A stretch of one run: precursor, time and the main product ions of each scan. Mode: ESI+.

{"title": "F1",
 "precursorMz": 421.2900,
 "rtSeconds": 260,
 "peakList": [[133.1018, 6], [209.1325, 7], [244.0801, 5], [318.8816, 5], [336.9969, 6], [346.6983, 6], [361.2366, 7], [401.2581, 12], [407.2785, 8], [419.1493, 7], [419.1958, 14], [419.2403, 34], [419.2765, 67], [421.2908, 100]]}

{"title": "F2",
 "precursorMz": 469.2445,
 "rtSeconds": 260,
 "peakList": [[85.0656, 10], [114.0668, 10], [144.0849, 10], [171.1174, 11], [227.0893, 12], [317.2104, 10], [415.2518, 11], [434.2957, 10], [435.1938, 12], [466.2509, 11], [466.2925, 11], [467.2264, 42], [467.2611, 21], [469.2386, 100]]}

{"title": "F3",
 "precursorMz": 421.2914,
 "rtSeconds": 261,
 "peakList": [[81.0386, 6], [109.0700, 8], [150.0624, 6], [167.0769, 6], [169.0990, 6], [175.1177, 7], [232.1113, 6], [252.0983, 6], [401.2138, 5], [403.2085, 6], [403.2827, 8], [419.2370, 35], [419.2720, 27], [421.2929, 100]]}

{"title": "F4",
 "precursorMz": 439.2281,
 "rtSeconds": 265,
 "peakList": [[109.1023, 7], [131.0702, 7], [139.1101, 10], [193.1568, 7], [195.1020, 9], [233.1416, 18], [246.1452, 9], [294.1129, 18], [312.1238, 18], [420.2791, 11], [436.2778, 17], [437.2033, 17], [437.2466, 24], [439.2306, 100]]}

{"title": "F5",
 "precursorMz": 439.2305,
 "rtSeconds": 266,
 "peakList": [[139.1140, 8], [147.0776, 7], [262.1436, 7], [285.0190, 9], [294.0904, 8], [294.1219, 14], [312.1347, 15], [313.1298, 6], [400.1625, 6], [406.6874, 6], [425.1202, 6], [436.2782, 20], [437.2596, 22], [439.2274, 100]]}

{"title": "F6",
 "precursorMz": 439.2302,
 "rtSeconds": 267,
 "peakList": [[139.1133, 9], [194.0102, 8], [220.1335, 7], [221.1434, 8], [233.1408, 11], [246.1506, 13], [294.1173, 19], [295.1159, 8], [312.1265, 27], [420.2870, 9], [423.1246, 24], [436.2747, 17], [437.2571, 24], [439.2337, 100]]}

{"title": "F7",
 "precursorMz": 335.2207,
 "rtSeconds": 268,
 "peakList": [[132.0913, 5], [134.1082, 5], [164.0659, 5], [167.1072, 7], [182.0716, 5], [189.0914, 7], [195.0673, 5], [199.1080, 5], [218.1112, 5], [234.0905, 6], [252.0834, 5], [318.2141, 5], [333.2006, 10], [335.2167, 100]]}

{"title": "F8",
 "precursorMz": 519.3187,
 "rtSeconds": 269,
 "peakList": [[119.0836, 11], [125.0923, 10], [239.1280, 10], [311.2370, 15], [343.1607, 10], [355.2090, 14], [373.2196, 21], [387.2429, 10], [482.2865, 13], [483.2932, 14], [499.3252, 12], [501.2726, 10], [501.3227, 27], [517.3084, 100]]}

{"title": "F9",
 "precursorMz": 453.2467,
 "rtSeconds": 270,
 "peakList": [[101.1007, 8], [133.1009, 10], [143.1053, 8], [155.1092, 9], [209.1163, 10], [227.1344, 9], [267.1292, 9], [401.2780, 8], [434.2450, 9], [451.1868, 11], [451.2102, 16], [451.2616, 36], [451.3035, 12], [453.2455, 100]]}

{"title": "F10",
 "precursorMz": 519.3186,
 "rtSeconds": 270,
 "peakList": [[125.0940, 9], [177.1175, 8], [183.0925, 9], [189.0928, 8], [237.1517, 16], [277.1781, 8], [333.1746, 10], [361.1987, 11], [387.2376, 16], [471.1821, 9], [473.2961, 9], [501.3066, 15], [517.3098, 100], [519.3255, 82]]}

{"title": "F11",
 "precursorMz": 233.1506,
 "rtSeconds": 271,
 "peakList": [[95.0874, 7], [119.1340, 6], [123.0831, 8], [130.0309, 8], [140.0661, 11], [168.0745, 10], [169.0707, 8], [185.1011, 9], [197.0985, 8], [203.8019, 12], [205.0353, 7], [221.1107, 7], [229.0925, 11], [233.1495, 100]]}

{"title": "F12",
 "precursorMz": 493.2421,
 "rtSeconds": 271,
 "peakList": [[95.0876, 10], [135.0794, 13], [143.1034, 9], [175.1414, 9], [205.1223, 8], [249.1084, 20], [349.2027, 13], [373.2210, 9], [477.2426, 8], [490.2437, 8], [490.2835, 14], [491.2574, 38], [491.2941, 25], [493.2369, 100]]}

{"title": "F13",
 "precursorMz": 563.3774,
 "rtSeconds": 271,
 "peakList": [[135.0811, 5], [170.1137, 5], [177.0496, 4], [209.1549, 5], [213.1088, 6], [227.1257, 11], [309.1992, 6], [373.1904, 4], [387.1973, 6], [401.2202, 5], [543.2737, 8], [544.2969, 9], [561.3268, 29], [563.3691, 100]]}

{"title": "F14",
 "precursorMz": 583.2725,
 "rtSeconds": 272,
 "peakList": [[93.0692, 14], [125.0930, 13], [141.1036, 14], [277.1659, 14], [371.1274, 12], [374.3031, 11], [423.2038, 14], [558.0146, 15], [567.3442, 14], [580.2891, 13], [580.3362, 11], [581.2966, 27], [581.3468, 29], [583.2703, 100]]}

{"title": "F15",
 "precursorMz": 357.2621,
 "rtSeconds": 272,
 "peakList": [[125.0955, 21], [135.0812, 8], [159.1261, 8], [165.1451, 8], [167.1082, 10], [168.9957, 8], [221.1094, 9], [223.1040, 10], [251.1157, 12], [274.1572, 9], [300.1271, 9], [355.1924, 11], [355.2688, 30], [357.2586, 100]]}

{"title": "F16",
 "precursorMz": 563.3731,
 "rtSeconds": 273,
 "peakList": [[167.1050, 7], [213.1184, 7], [227.1267, 7], [335.1770, 6], [366.2036, 9], [373.1820, 8], [393.1960, 7], [401.2151, 8], [448.2744, 11], [525.2610, 10], [543.2811, 11], [561.2649, 7], [561.3376, 81], [563.3704, 100]]}

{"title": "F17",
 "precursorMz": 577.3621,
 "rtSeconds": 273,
 "peakList": [[121.0990, 32], [141.0718, 25], [147.1136, 24], [195.1355, 25], [275.1605, 23], [283.1454, 23], [293.1760, 26], [305.1763, 29], [348.1844, 22], [461.2560, 27], [463.2709, 32], [489.2712, 36], [574.3806, 27], [575.3082, 100]]}

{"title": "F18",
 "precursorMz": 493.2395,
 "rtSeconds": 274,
 "peakList": [[151.1099, 4], [161.1348, 5], [183.1398, 4], [191.1458, 4], [193.0939, 4], [207.0992, 4], [305.1746, 5], [477.3086, 4], [490.2285, 4], [490.2784, 9], [491.2586, 12], [491.3025, 17], [491.3538, 6], [493.2434, 100]]}

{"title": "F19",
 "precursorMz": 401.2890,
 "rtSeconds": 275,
 "peakList": [[111.0815, 8], [137.0985, 4], [203.1428, 4], [207.1084, 4], [227.1266, 4], [244.1111, 4], [253.1814, 5], [266.1432, 4], [269.0813, 4], [285.1425, 4], [287.0945, 4], [366.1906, 4], [399.2507, 10], [401.2866, 100]]}

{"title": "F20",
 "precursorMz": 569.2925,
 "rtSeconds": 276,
 "peakList": [[133.0918, 4], [227.1278, 5], [245.0703, 3], [393.2227, 4], [396.2078, 4], [409.1829, 4], [415.2346, 4], [537.3293, 4], [555.2809, 3], [566.2715, 4], [566.3073, 6], [566.3803, 8], [567.3159, 18], [569.2932, 100]]}

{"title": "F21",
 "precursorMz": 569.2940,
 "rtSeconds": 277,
 "peakList": [[139.0732, 7], [245.1383, 6], [293.2074, 6], [312.2005, 7], [371.2226, 8], [381.1873, 16], [382.2599, 8], [437.2108, 6], [517.3132, 6], [553.2659, 7], [566.2916, 6], [566.3719, 23], [567.3188, 31], [569.2954, 100]]}

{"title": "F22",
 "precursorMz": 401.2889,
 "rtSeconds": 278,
 "peakList": [[140.9931, 11], [163.0390, 9], [176.0744, 8], [202.1667, 10], [203.1311, 7], [227.1253, 7], [259.1277, 10], [260.1633, 7], [275.1555, 10], [319.0972, 8], [326.1741, 7], [383.2358, 9], [399.2332, 16], [401.2894, 100]]}

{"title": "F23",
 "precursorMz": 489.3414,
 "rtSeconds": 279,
 "peakList": [[81.0696, 5], [146.0986, 7], [230.1976, 5], [237.1264, 7], [249.1454, 5], [277.1325, 5], [335.1587, 5], [400.4479, 5], [426.1725, 5], [432.3013, 7], [469.3257, 6], [487.2221, 7], [487.2930, 33], [489.3383, 100]]}

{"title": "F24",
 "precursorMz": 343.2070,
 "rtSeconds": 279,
 "peakList": [[96.0904, 5], [99.0774, 5], [107.0842, 7], [112.0863, 5], [123.0849, 5], [145.0230, 5], [151.1161, 5], [156.0584, 5], [161.1392, 6], [186.0721, 5], [211.1009, 9], [289.1561, 5], [292.1172, 6], [343.2092, 100]]}

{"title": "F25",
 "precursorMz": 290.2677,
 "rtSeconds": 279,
 "peakList": [[84.0397, 8], [115.0612, 9], [167.0366, 13], [173.1102, 11], [179.0392, 8], [199.0279, 11], [207.0947, 12], [213.1428, 11], [228.2244, 19], [239.0975, 9], [242.2449, 25], [272.2674, 12], [288.2928, 21], [290.2677, 100]]}

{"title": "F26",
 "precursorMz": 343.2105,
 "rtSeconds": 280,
 "peakList": [[133.1005, 10], [143.0838, 9], [147.0437, 9], [173.1366, 10], [179.1420, 9], [185.0764, 9], [195.0947, 9], [198.1242, 10], [199.1404, 10], [213.0436, 8], [215.1771, 14], [219.7872, 9], [325.2003, 14], [343.2078, 100]]}

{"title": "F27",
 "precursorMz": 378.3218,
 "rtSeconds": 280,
 "peakList": [[95.0821, 5], [105.0709, 6], [132.1035, 7], [133.0773, 4], [143.0483, 4], [151.0409, 5], [157.0929, 4], [184.1304, 4], [242.2475, 9], [286.2749, 7], [330.3003, 7], [360.3136, 5], [361.2968, 7], [378.3205, 100]]}

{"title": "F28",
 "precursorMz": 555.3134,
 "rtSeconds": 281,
 "peakList": [[83.0487, 10], [97.0970, 8], [133.0836, 8], [149.0950, 9], [184.0753, 7], [227.1234, 8], [277.2156, 10], [397.2397, 8], [433.2653, 7], [437.0876, 7], [539.3148, 11], [553.2528, 10], [553.3282, 14], [555.3120, 100]]}

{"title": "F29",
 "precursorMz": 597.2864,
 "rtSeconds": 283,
 "peakList": [[107.0830, 3], [167.0868, 3], [191.1051, 3], [223.1339, 3], [227.1262, 5], [320.1913, 3], [409.1804, 6], [423.2017, 3], [437.2130, 3], [438.2149, 5], [581.4249, 4], [594.3298, 6], [595.3387, 17], [597.2909, 100]]}

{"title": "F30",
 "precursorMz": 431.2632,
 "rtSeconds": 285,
 "peakList": [[99.0454, 5], [111.0438, 3], [111.0774, 3], [133.0643, 45], [134.0697, 5], [143.0991, 2], [165.1328, 2], [187.1483, 3], [227.1288, 3], [279.1251, 4], [297.1338, 15], [429.2313, 5], [429.2815, 16], [431.2611, 100]]}

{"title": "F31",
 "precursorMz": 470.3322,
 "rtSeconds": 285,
 "peakList": [[83.0863, 3], [133.0851, 3], [171.1373, 100], [171.1718, 5], [172.1398, 6], [303.2188, 4], [327.6578, 3], [453.3110, 22], [455.2964, 3], [460.7117, 3], [467.2780, 3], [467.3727, 9], [468.3830, 4], [470.3331, 15]]}

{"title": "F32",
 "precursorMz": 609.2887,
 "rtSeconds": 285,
 "peakList": [[209.0783, 21], [213.1671, 11], [227.1301, 14], [239.1251, 13], [363.1796, 12], [431.2175, 13], [577.3317, 11], [606.3312, 18], [606.3855, 18], [607.3085, 21], [607.3445, 36], [607.3911, 18], [607.4509, 11], [609.2908, 100]]}

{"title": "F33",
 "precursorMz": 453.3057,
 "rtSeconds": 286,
 "peakList": [[133.0874, 5], [171.1373, 100], [172.1393, 12], [207.1168, 6], [257.2624, 5], [286.2743, 6], [300.2909, 9], [301.2936, 6], [344.3200, 6], [450.3764, 23], [451.2290, 11], [451.3468, 13], [451.3777, 11], [453.3068, 10]]}

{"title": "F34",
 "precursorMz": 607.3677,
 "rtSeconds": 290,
 "peakList": [[145.0854, 1], [184.0731, 3], [227.1256, 3], [309.1746, 1], [323.1470, 1], [333.1699, 2], [387.2273, 2], [411.2098, 2], [421.1683, 1], [604.3943, 3], [604.4362, 4], [605.3218, 6], [605.3906, 11], [607.3663, 100]]}

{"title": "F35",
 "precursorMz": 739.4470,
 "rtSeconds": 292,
 "peakList": [[137.0591, 5], [184.0757, 5], [197.0302, 4], [249.1433, 4], [267.1476, 4], [283.1511, 4], [348.1775, 4], [681.4052, 4], [705.4012, 4], [736.4258, 4], [736.5017, 4], [737.3361, 5], [737.4515, 10], [739.4460, 100]]}

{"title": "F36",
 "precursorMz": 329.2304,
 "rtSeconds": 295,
 "peakList": [[98.9773, 12], [127.1092, 10], [176.0660, 11], [184.1309, 9], [213.1585, 9], [243.1476, 9], [271.1909, 9], [293.2184, 10], [310.2138, 11], [312.3260, 13], [317.1525, 9], [327.1597, 9], [327.2506, 24], [329.2263, 100]]}

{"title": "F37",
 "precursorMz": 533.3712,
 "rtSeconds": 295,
 "peakList": [[85.0643, 11], [193.1219, 11], [197.0761, 12], [261.2159, 11], [351.1773, 8], [377.2194, 11], [391.2005, 9], [429.2643, 10], [473.2634, 10], [515.3010, 10], [516.3319, 9], [531.2903, 50], [531.3545, 79], [533.3637, 100]]}

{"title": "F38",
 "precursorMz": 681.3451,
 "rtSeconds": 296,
 "peakList": [[133.0972, 14], [151.1081, 15], [171.1063, 9], [175.1450, 9], [265.1687, 9], [353.2344, 10], [437.2172, 15], [677.4195, 14], [678.3862, 10], [678.4291, 9], [679.3364, 40], [679.4086, 42], [679.4589, 56], [681.3414, 100]]}

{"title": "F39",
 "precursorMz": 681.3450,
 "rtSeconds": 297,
 "peakList": [[127.0872, 13], [159.1348, 12], [197.1160, 12], [213.0512, 13], [229.0759, 12], [414.1952, 12], [493.2269, 15], [662.3957, 14], [678.3939, 19], [678.4426, 12], [679.2994, 18], [679.3380, 37], [679.4272, 54], [681.3444, 100]]}

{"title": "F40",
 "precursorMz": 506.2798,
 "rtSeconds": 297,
 "peakList": [[177.1674, 11], [183.1172, 14], [219.1380, 8], [231.1536, 8], [295.1931, 11], [317.1711, 100], [318.1542, 9], [319.1837, 14], [486.3297, 9], [487.3386, 12], [503.3506, 93], [504.2744, 14], [504.3580, 29], [506.2823, 49]]}

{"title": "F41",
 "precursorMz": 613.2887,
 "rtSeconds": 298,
 "peakList": [[125.0919, 8], [209.0475, 10], [227.0572, 18], [227.1274, 9], [285.1081, 8], [425.1519, 7], [425.1850, 23], [425.2248, 7], [426.1828, 7], [453.1773, 10], [597.3422, 7], [610.4117, 7], [611.3060, 24], [613.2922, 100]]}

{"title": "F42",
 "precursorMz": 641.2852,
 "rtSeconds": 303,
 "peakList": [[209.0501, 11], [227.0583, 23], [227.1265, 21], [245.0703, 14], [246.0711, 7], [285.1020, 8], [301.0902, 7], [453.1773, 38], [454.1815, 8], [471.1979, 7], [638.3664, 10], [639.3303, 15], [639.3611, 12], [641.2864, 100]]}

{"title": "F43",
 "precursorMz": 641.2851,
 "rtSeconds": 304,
 "peakList": [[87.0492, 7], [153.0917, 12], [227.0585, 13], [227.1276, 27], [228.1305, 11], [245.0684, 17], [453.1773, 51], [454.1608, 7], [454.1897, 16], [483.2639, 7], [625.4516, 7], [638.3760, 17], [639.3392, 11], [641.2874, 100]]}

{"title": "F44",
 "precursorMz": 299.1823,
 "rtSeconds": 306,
 "peakList": [[81.0677, 6], [99.0825, 9], [133.0999, 6], [137.1269, 7], [165.0618, 7], [167.1048, 6], [214.0871, 5], [241.2176, 6], [254.1818, 8], [279.2155, 8], [281.2125, 33], [283.1785, 6], [290.1454, 6], [299.1805, 100]]}

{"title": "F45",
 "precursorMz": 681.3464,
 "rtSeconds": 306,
 "peakList": [[107.0878, 5], [133.0624, 4], [184.0724, 8], [222.1373, 4], [340.7245, 4], [493.2406, 5], [494.2483, 6], [622.1749, 4], [678.3560, 10], [678.4467, 10], [679.3334, 10], [679.3845, 12], [679.4626, 100], [681.3503, 72]]}

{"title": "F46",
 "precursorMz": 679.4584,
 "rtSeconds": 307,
 "peakList": [[143.1114, 5], [184.0721, 8], [213.1077, 6], [227.1266, 6], [471.2775, 6], [623.3433, 5], [643.3859, 6], [658.3591, 5], [676.4015, 6], [677.2414, 8], [677.3156, 11], [677.3448, 18], [677.4332, 26], [679.4606, 100]]}

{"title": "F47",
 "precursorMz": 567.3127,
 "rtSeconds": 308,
 "peakList": [[89.0637, 11], [147.0779, 8], [165.0933, 13], [371.2164, 9], [379.2131, 8], [393.2193, 8], [507.3402, 10], [529.3795, 8], [564.3166, 10], [564.3610, 11], [565.2711, 9], [565.3287, 32], [565.3598, 29], [567.3160, 100]]}

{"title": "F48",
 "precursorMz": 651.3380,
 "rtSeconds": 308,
 "peakList": [[123.0414, 15], [125.0666, 11], [184.0740, 23], [465.2329, 13], [631.4048, 19], [634.3549, 13], [647.4149, 18], [648.2975, 13], [648.3378, 16], [648.4146, 17], [649.3004, 30], [649.3427, 26], [649.4019, 69], [651.3336, 100]]}

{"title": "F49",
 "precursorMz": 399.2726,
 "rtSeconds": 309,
 "peakList": [[81.0743, 9], [109.0994, 9], [181.0803, 8], [210.0878, 11], [213.0524, 10], [241.0442, 10], [262.0984, 10], [262.1230, 10], [301.2592, 8], [308.8065, 9], [379.6622, 9], [390.1696, 9], [397.2360, 12], [399.2695, 100]]}

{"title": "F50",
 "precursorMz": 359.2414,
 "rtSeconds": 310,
 "peakList": [[82.0687, 11], [133.0626, 11], [171.0966, 13], [173.0438, 10], [217.1489, 13], [249.1869, 10], [299.1320, 11], [301.1160, 11], [303.2561, 10], [307.2574, 9], [348.9900, 10], [357.1952, 11], [357.2587, 75], [359.2394, 100]]}

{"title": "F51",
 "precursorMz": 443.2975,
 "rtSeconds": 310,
 "peakList": [[81.0727, 10], [97.1064, 6], [163.0780, 5], [191.1882, 5], [231.1082, 5], [265.1766, 5], [285.1848, 6], [323.1710, 5], [386.1972, 6], [395.2426, 5], [423.3214, 6], [441.2657, 9], [441.2970, 8], [443.2992, 100]]}

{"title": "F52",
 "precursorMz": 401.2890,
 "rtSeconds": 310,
 "peakList": [[95.0469, 5], [115.9612, 4], [130.0677, 3], [137.0921, 4], [181.0820, 4], [233.0653, 3], [259.1009, 5], [271.1248, 5], [302.1815, 4], [360.1989, 4], [399.2152, 4], [399.2686, 20], [399.3037, 8], [401.2857, 100]]}

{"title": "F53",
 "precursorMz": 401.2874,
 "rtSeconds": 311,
 "peakList": [[188.1695, 7], [201.1574, 7], [205.1941, 6], [213.1283, 6], [215.0043, 8], [297.0871, 8], [330.1318, 6], [331.1940, 6], [385.1500, 7], [399.1834, 6], [399.2099, 9], [399.2759, 9], [399.3075, 10], [401.2875, 100]]}

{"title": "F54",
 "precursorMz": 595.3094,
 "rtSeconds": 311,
 "peakList": [[137.0995, 6], [177.1261, 5], [177.1572, 6], [227.1252, 5], [383.4046, 5], [397.2371, 5], [407.2401, 5], [408.2082, 6], [509.2648, 5], [592.3112, 5], [592.3813, 8], [593.3035, 10], [593.3535, 22], [595.3122, 100]]}

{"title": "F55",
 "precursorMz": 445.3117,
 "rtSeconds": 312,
 "peakList": [[83.0790, 6], [113.1120, 6], [133.1023, 8], [166.0844, 7], [234.1527, 7], [271.1573, 6], [285.1449, 6], [318.1928, 7], [331.1596, 6], [332.1328, 8], [347.1704, 7], [426.3264, 6], [443.2777, 22], [445.3128, 100]]}

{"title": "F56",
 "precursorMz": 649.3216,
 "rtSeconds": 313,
 "peakList": [[167.1078, 7], [191.1087, 7], [227.0696, 8], [305.1574, 7], [317.1845, 7], [333.1972, 6], [337.1999, 7], [461.2108, 12], [475.2222, 7], [646.3914, 9], [646.4326, 8], [646.8668, 9], [647.3883, 19], [649.3216, 100]]}

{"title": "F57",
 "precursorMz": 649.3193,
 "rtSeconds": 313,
 "peakList": [[135.0752, 6], [229.1250, 6], [268.1595, 6], [273.1896, 6], [423.1840, 7], [461.2037, 9], [573.4058, 7], [612.2553, 6], [628.4009, 7], [646.3253, 6], [646.4069, 12], [647.3324, 17], [647.4028, 33], [649.3199, 100]]}

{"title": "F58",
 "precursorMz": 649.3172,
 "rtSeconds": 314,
 "peakList": [[167.1129, 10], [184.0744, 10], [191.1402, 10], [216.9830, 10], [227.0543, 10], [238.1033, 11], [315.1475, 9], [461.2187, 18], [643.3558, 10], [646.3766, 11], [646.4361, 17], [647.3589, 33], [647.3965, 33], [649.3156, 100]]}

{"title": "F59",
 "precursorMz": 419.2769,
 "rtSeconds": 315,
 "peakList": [[101.0602, 6], [133.0825, 6], [139.1108, 5], [153.0906, 7], [165.0503, 5], [197.1736, 6], [295.1984, 7], [298.1400, 5], [353.1732, 5], [385.0242, 6], [390.2017, 7], [401.2669, 7], [417.2575, 21], [419.2752, 100]]}

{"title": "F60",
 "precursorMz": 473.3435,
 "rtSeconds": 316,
 "peakList": [[85.0258, 7], [111.1187, 7], [152.1520, 7], [203.1389, 9], [243.1027, 9], [327.2168, 7], [351.1289, 7], [369.1331, 8], [405.1701, 7], [428.1867, 9], [429.1658, 7], [471.2510, 11], [471.3137, 18], [473.3472, 100]]}

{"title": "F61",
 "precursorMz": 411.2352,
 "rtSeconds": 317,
 "peakList": [[98.0602, 7], [99.0409, 8], [133.1058, 7], [139.1101, 8], [187.1177, 6], [337.1900, 7], [339.2113, 8], [392.3138, 14], [393.2659, 8], [393.3586, 11], [409.1364, 6], [409.2240, 6], [409.2941, 11], [411.2326, 100]]}

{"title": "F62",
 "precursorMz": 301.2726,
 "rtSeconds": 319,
 "peakList": [[81.0703, 77], [85.1020, 75], [99.0447, 80], [109.0974, 85], [143.0878, 92], [159.0941, 70], [159.1194, 100], [183.1135, 88], [249.0505, 85], [250.1315, 73], [267.1669, 75], [282.2536, 77], [285.2062, 92], [299.2099, 75]]}

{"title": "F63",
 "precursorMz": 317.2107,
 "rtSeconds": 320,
 "peakList": [[135.1176, 11], [147.1171, 8], [149.0975, 11], [164.1163, 12], [189.1249, 8], [205.1225, 9], [215.1406, 9], [253.1967, 13], [270.2874, 15], [271.1994, 13], [299.1699, 9], [299.1975, 11], [299.2531, 12], [317.2124, 100]]}

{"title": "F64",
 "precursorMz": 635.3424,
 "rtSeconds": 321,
 "peakList": [[191.0999, 8], [229.1583, 8], [249.1125, 11], [250.1057, 8], [363.2448, 8], [434.7343, 8], [447.2414, 8], [475.2440, 10], [632.3953, 9], [632.4737, 10], [632.8968, 8], [633.3455, 16], [633.3953, 23], [635.3401, 100]]}

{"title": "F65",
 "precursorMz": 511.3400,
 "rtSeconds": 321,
 "peakList": [[99.0422, 4], [99.0812, 5], [113.1002, 3], [133.0825, 3], [153.0905, 5], [177.1170, 3], [184.0753, 6], [189.1618, 3], [205.1201, 3], [239.0737, 4], [260.0813, 3], [367.0608, 3], [509.3315, 5], [511.3399, 100]]}

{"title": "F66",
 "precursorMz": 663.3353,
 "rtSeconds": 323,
 "peakList": [[125.0927, 3], [143.1038, 3], [184.0724, 4], [249.1098, 6], [255.2084, 5], [437.2149, 3], [455.2715, 4], [475.2310, 10], [625.4110, 3], [644.3772, 3], [660.3655, 4], [661.3270, 6], [661.3878, 10], [663.3359, 100]]}

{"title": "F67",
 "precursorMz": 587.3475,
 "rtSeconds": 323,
 "peakList": [[171.1001, 26], [227.1281, 73], [228.1327, 29], [397.2228, 56], [399.2350, 81], [400.2411, 24], [415.2318, 64], [415.2708, 25], [551.3183, 41], [569.3333, 100], [570.3423, 30], [584.3300, 22], [585.3354, 50], [585.3669, 35]]}

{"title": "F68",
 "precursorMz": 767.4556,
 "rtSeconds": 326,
 "peakList": [[169.1263, 6], [184.0785, 5], [211.0944, 6], [263.1374, 4], [267.1526, 5], [351.2088, 5], [432.2966, 5], [437.2110, 5], [579.3473, 8], [749.4430, 5], [764.4599, 15], [765.4155, 16], [765.4980, 5], [767.4574, 100]]}

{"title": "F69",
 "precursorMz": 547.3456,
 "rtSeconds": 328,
 "peakList": [[99.0457, 3], [106.0709, 3], [145.0489, 4], [154.0713, 3], [189.1617, 3], [199.1390, 3], [209.1192, 3], [227.1802, 3], [231.0464, 5], [259.1698, 3], [337.2271, 3], [520.8143, 3], [545.3497, 11], [547.3442, 100]]}

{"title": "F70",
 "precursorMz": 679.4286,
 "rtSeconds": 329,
 "peakList": [[125.0945, 9], [173.1353, 11], [184.0714, 19], [349.1989, 13], [437.2209, 12], [493.2937, 10], [676.3627, 19], [676.4269, 18], [676.5010, 13], [677.3410, 25], [677.3853, 20], [677.4269, 37], [677.4850, 15], [679.4232, 100]]}

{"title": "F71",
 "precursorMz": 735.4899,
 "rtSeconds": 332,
 "peakList": [[173.1004, 10], [176.0737, 14], [179.1039, 17], [197.1366, 9], [212.9997, 9], [249.1560, 10], [342.2747, 10], [369.2767, 9], [393.2786, 10], [475.2733, 10], [732.4001, 10], [732.4499, 17], [733.4465, 35], [735.4879, 100]]}

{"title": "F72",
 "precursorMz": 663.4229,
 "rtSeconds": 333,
 "peakList": [[81.0697, 14], [184.0743, 12], [256.0974, 12], [329.1628, 12], [334.2046, 15], [350.2002, 12], [381.2203, 13], [407.1990, 14], [435.1759, 12], [625.3871, 15], [660.3920, 18], [661.3265, 34], [661.3947, 39], [663.4303, 100]]}

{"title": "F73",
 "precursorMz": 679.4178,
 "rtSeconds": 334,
 "peakList": [[125.0939, 2], [184.0715, 3], [265.1727, 2], [449.2593, 2], [488.2584, 2], [491.3137, 4], [492.3124, 3], [494.5509, 2], [530.1962, 1], [676.3334, 2], [676.3827, 3], [677.3566, 9], [677.3892, 9], [679.4180, 100]]}

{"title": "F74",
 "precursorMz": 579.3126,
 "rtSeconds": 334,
 "peakList": [[121.1021, 17], [166.0949, 20], [167.0690, 14], [277.0975, 14], [335.2167, 16], [355.1767, 20], [371.2776, 17], [523.3854, 16], [559.3279, 20], [559.3674, 15], [576.3332, 53], [576.4034, 18], [577.3333, 100], [577.3800, 20]]}

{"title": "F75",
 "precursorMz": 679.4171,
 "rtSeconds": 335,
 "peakList": [[133.0837, 4], [184.0739, 8], [185.1335, 4], [227.1224, 6], [368.2130, 3], [467.2345, 4], [491.2680, 4], [491.3090, 7], [491.3379, 4], [493.2994, 4], [661.4019, 5], [676.3835, 4], [677.3689, 27], [679.4205, 100]]}

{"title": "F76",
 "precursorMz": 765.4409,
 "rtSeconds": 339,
 "peakList": [[127.1103, 8], [133.0841, 10], [227.1301, 6], [293.2100, 8], [415.2351, 6], [438.2315, 6], [453.2155, 6], [577.3419, 7], [578.3353, 6], [761.4417, 7], [762.4545, 13], [763.4280, 33], [763.5217, 7], [765.4413, 100]]}

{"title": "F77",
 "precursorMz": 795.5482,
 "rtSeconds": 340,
 "peakList": [[107.0881, 8], [133.1034, 11], [181.1152, 10], [209.1101, 10], [213.1123, 8], [227.1105, 8], [324.1897, 8], [467.2060, 11], [641.2776, 9], [791.4523, 9], [792.4720, 9], [793.4089, 8], [793.5201, 27], [795.5416, 100]]}

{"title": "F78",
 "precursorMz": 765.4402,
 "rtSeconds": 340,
 "peakList": [[171.1018, 8], [211.0945, 11], [277.1829, 10], [380.2335, 8], [577.3221, 8], [637.3525, 8], [761.4177, 11], [762.4054, 9], [762.4552, 14], [762.5483, 8], [763.4229, 22], [763.4771, 11], [763.5218, 17], [765.4391, 100]]}

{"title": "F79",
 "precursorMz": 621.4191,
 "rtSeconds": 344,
 "peakList": [[229.9227, 7], [245.9374, 10], [247.9310, 7], [287.9460, 9], [329.9561, 8], [331.9546, 11], [351.9612, 9], [393.9695, 14], [455.9858, 8], [475.9942, 12], [477.9874, 13], [540.0049, 33], [558.0198, 15], [621.4189, 100]]}

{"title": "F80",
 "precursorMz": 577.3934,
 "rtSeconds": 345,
 "peakList": [[97.0268, 2], [115.0390, 2], [127.0378, 6], [145.0482, 5], [241.0681, 6], [259.0808, 34], [260.0856, 6], [265.2497, 3], [277.0927, 22], [283.2605, 10], [284.2669, 5], [575.3110, 4], [575.3700, 4], [577.3905, 100]]}

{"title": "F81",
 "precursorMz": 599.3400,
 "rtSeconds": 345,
 "peakList": [[133.0934, 2], [255.0810, 4], [259.0800, 4], [299.0716, 3], [317.0856, 2], [323.2487, 2], [485.3073, 19], [486.3176, 5], [501.2738, 2], [517.3736, 2], [555.3519, 18], [556.3538, 8], [596.3444, 2], [599.3405, 100]]}

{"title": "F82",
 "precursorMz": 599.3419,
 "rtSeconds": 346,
 "peakList": [[255.0843, 2], [259.0789, 3], [260.0826, 2], [299.0763, 6], [321.2090, 2], [323.2550, 2], [339.2213, 2], [451.2976, 2], [485.3071, 13], [486.3089, 3], [517.3745, 3], [555.3481, 11], [556.3516, 4], [599.3400, 100]]}

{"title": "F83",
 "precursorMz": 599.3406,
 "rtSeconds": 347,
 "peakList": [[195.0911, 3], [255.0863, 3], [259.0837, 3], [299.0729, 3], [300.0735, 2], [446.2072, 2], [485.3080, 13], [486.3112, 4], [501.2796, 3], [517.3740, 4], [555.3494, 9], [556.3679, 2], [597.3682, 2], [599.3391, 100]]}

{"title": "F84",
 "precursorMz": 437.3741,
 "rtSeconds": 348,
 "peakList": [[95.0865, 6], [133.1027, 6], [135.1133, 9], [155.1051, 7], [187.1476, 6], [195.1321, 7], [283.2915, 5], [385.3079, 17], [402.3379, 20], [403.3214, 16], [420.3454, 21], [435.2434, 7], [435.2857, 14], [437.3724, 100]]}

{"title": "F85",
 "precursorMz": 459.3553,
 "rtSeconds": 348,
 "peakList": [[125.0919, 11], [175.1065, 17], [203.1815, 10], [251.0536, 11], [382.2427, 11], [433.2151, 11], [441.3291, 14], [443.3453, 11], [456.3276, 21], [457.1960, 13], [457.3302, 35], [457.3637, 30], [457.4193, 13], [459.3578, 100]]}

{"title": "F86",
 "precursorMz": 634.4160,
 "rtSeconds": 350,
 "peakList": [[142.0866, 17], [154.0847, 46], [155.0863, 5], [172.0958, 8], [436.3419, 11], [454.3525, 100], [455.3553, 39], [472.3643, 22], [473.3670, 11], [616.4011, 13], [617.4107, 7], [631.3878, 5], [631.4335, 5], [632.3502, 5]]}

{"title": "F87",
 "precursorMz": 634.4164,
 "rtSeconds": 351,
 "peakList": [[142.0901, 16], [154.0843, 62], [172.0985, 13], [189.1302, 10], [436.3469, 18], [437.3338, 10], [454.3528, 100], [455.3587, 45], [456.3755, 11], [472.3650, 31], [502.2845, 11], [631.3783, 14], [631.4329, 16], [632.4158, 12]]}

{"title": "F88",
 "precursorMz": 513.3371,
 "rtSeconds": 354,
 "peakList": [[83.0877, 4], [105.0674, 4], [177.1089, 6], [207.0992, 4], [231.0596, 4], [263.1703, 4], [270.1013, 4], [307.2612, 6], [333.2173, 5], [349.1602, 5], [355.7149, 5], [511.2910, 5], [511.3361, 9], [513.3367, 100]]}

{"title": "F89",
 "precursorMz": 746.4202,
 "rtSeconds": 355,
 "peakList": [[89.0598, 9], [105.0705, 13], [133.0843, 8], [177.1111, 10], [225.1276, 11], [278.1495, 9], [649.4509, 15], [743.3961, 13], [743.4548, 14], [743.9381, 32], [744.4050, 19], [744.4402, 12], [744.5054, 9], [746.4175, 100]]}

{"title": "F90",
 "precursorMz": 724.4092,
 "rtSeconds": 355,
 "peakList": [[105.0697, 25], [177.1241, 6], [184.0766, 6], [243.1228, 7], [270.1593, 6], [290.2115, 6], [465.2385, 7], [539.3234, 7], [721.3473, 8], [721.3978, 12], [721.4636, 9], [721.9153, 29], [722.4094, 17], [724.4022, 100]]}

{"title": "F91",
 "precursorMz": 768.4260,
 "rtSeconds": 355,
 "peakList": [[105.0677, 10], [177.1109, 9], [227.1248, 10], [241.2069, 8], [323.1556, 7], [475.3053, 8], [533.3260, 7], [758.4511, 8], [765.4470, 31], [765.5377, 11], [765.9508, 29], [766.3889, 18], [766.4447, 25], [768.4260, 100]]}
